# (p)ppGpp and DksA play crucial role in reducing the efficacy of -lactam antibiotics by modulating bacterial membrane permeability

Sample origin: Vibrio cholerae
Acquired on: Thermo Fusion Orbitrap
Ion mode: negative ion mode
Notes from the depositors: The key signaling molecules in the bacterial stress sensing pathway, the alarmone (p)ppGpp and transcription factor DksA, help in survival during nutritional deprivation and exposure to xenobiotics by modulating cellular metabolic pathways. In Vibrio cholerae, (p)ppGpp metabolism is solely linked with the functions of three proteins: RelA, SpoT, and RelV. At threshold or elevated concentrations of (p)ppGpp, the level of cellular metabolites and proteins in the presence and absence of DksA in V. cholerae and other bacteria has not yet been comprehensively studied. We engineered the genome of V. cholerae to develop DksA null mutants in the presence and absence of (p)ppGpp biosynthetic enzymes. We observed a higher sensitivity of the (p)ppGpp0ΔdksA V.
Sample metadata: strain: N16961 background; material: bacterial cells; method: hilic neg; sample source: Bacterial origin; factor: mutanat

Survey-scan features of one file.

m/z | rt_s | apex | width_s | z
510.795 | 485 | 5.2e3 | 57 | -
612.853 | 485 | 4.9e3 | 44 | -
134.894 | 487 | 3.4e4 | 41 | -
486.816 | 487 | 5.9e3 | 96 | -
354.841 | 487 | 5.3e3 | 71 | -
178.843 | 489 | 1.6e4 | 205 | -
230.840 | 489 | 1.1e4 | 151 | -
416.841 | 489 | 8.1e3 | 166 | -
180.840 | 490 | 1.1e4 | 19 | -
285.182 | 490 | 6.6e3 | 161 | -
220.147 | 490 | 4.8e3 | 27 | -
270.916 | 492 | 1.2e4 | 275 | -
272.913 | 492 | 5.7e3 | 74 | -
130.087 | 494 | 1.9e4 | 568 | -
170.902 | 494 | 9.8e3 | 135 | -
125.900 | 494 | 6.1e3 | 19 | -
183.103 | 494 | 4.9e3 | 126 | -
352.945 | 494 | 4.8e3 | 27 | -
134.895 | 496 | 3.2e4 | 43 | -
368.893 | 496 | 1.6e4 | 522 | -
550.796 | 496 | 5.3e3 | 9 | -
388.838 | 498 | 7.0e3 | 92 | -
468.868 | 498 | 6.1e3 | 119 | -
114.056 | 498 | 5.7e3 | 94 | -
330.815 | 499 | 1.0e4 | 119 | -
151.051 | 499 | 5.4e3 | 32 | -
120.057 | 499 | 4.8e3 | 28 | -
234.976 | 501 | 1.5e4 | 705 | -
310.851 | 501 | 1.3e4 | 177 | -
548.816 | 501 | 1.1e4 | 358 | -
408.828 | 501 | 9.7e3 | 250 | -
524.772 | 501 | 8.0e3 | 71 | -
325.184 | 503 | 2.5e4 | 340 | -
490.915 | 503 | 7.9e3 | 96 | -
510.860 | 503 | 6.6e3 | 87 | -
107.025 | 505 | 5.1e3 | 53 | -
147.030 | 505 | 4.9e3 | 115 | -
312.927 | 505 | 4.6e3 | 51 | -
417.323 | 508 | 8.1e3 | 96 | -
328.875 | 508 | 5.6e3 | 16 | -
122.036 | 508 | 4.8e3 | 48 | -
352.997 | 508 | 4.7e3 | 76 | -
426.794 | 510 | 8.1e3 | 214 | -
220.793 | 510 | 5.9e3 | 120 | -
133.014 | 512 | 4.5e4 | 14 | -
243.075 | 512 | 3.8e4 | 14 | 1
143.071 | 512 | 3.3e4 | 67 | -
157.087 | 512 | 3.0e4 | 92 | -
227.101 | 512 | 2.3e4 | 14 | -
219.031 | 512 | 1.9e4 | 14 | -
203.057 | 512 | 1.3e4 | 14 | -
246.050 | 512 | 9.7e3 | 14 | -
221.028 | 512 | 7.6e3 | 12 | -
245.055 | 512 | 6.7e3 | 11 | -
112.999 | 512 | 6.1e3 | 65 | -
535.085 | 512 | 5.6e3 | 18 | -
329.160 | 512 | 4.9e3 | 7 | -
100.004 | 513 | 5.3e3 | 37 | -
604.783 | 513 | 5.2e3 | 60 | -
230.076 | 513 | 5.1e3 | 14 | -
346.928 | 513 | 5.0e3 | 182 | -
132.020 | 513 | 4.9e3 | 69 | -
352.862 | 515 | 2.2e4 | 396 | -
265.148 | 515 | 7.4e3 | 126 | -
326.188 | 515 | 6.2e3 | 218 | -
270.216 | 515 | 5.4e3 | 57 | -
213.186 | 515 | 5.3e3 | 138 | -
420.251 | 515 | 5.1e3 | 74 | -
133.014 | 517 | 4.1e4 | 35 | -
116.072 | 517 | 1.8e4 | 414 | -
131.082 | 517 | 1.6e4 | 14 | -
194.947 | 517 | 1.6e4 | 154 | -
271.082 | 517 | 1.1e4 | 12 | -
432.873 | 517 | 9.4e3 | 250 | -
255.108 | 517 | 7.9e3 | 11 | -
247.037 | 517 | 7.7e3 | 12 | -
158.082 | 517 | 5.4e3 | 50 | -
435.270 | 519 | 7.4e3 | 76 | -
215.033 | 519 | 5.6e3 | 159 | -
378.904 | 521 | 6.2e3 | 80 | -
194.906 | 521 | 5.0e3 | 14 | -
163.076 | 521 | 4.6e3 | 99 | -
180.840 | 522 | 9.3e3 | 23 | -
242.985 | 522 | 6.9e3 | 175 | -
392.797 | 522 | 5.4e3 | 189 | -
112.023 | 522 | 5.0e3 | 62 | -
622.749 | 522 | 4.9e3 | 12 | -
129.056 | 524 | 3.6e4 | 103 | -
382.886 | 524 | 5.1e3 | 19 | -
490.774 | 526 | 6.6e3 | 216 | -
375.249 | 526 | 6.1e3 | 138 | -
380.890 | 526 | 5.4e3 | 140 | -
420.721 | 526 | 4.6e3 | 66 | -
387.276 | 528 | 8.1e3 | 51 | -
444.823 | 528 | 6.1e3 | 287 | -
136.941 | 529 | 5.4e3 | 21 | -
87.020 | 529 | 5.1e3 | 67 | -
176.981 | 529 | 4.9e3 | 14 | -
120.928 | 529 | 4.8e3 | 46 | -
98.967 | 531 | 5.1e4 | 27 | -
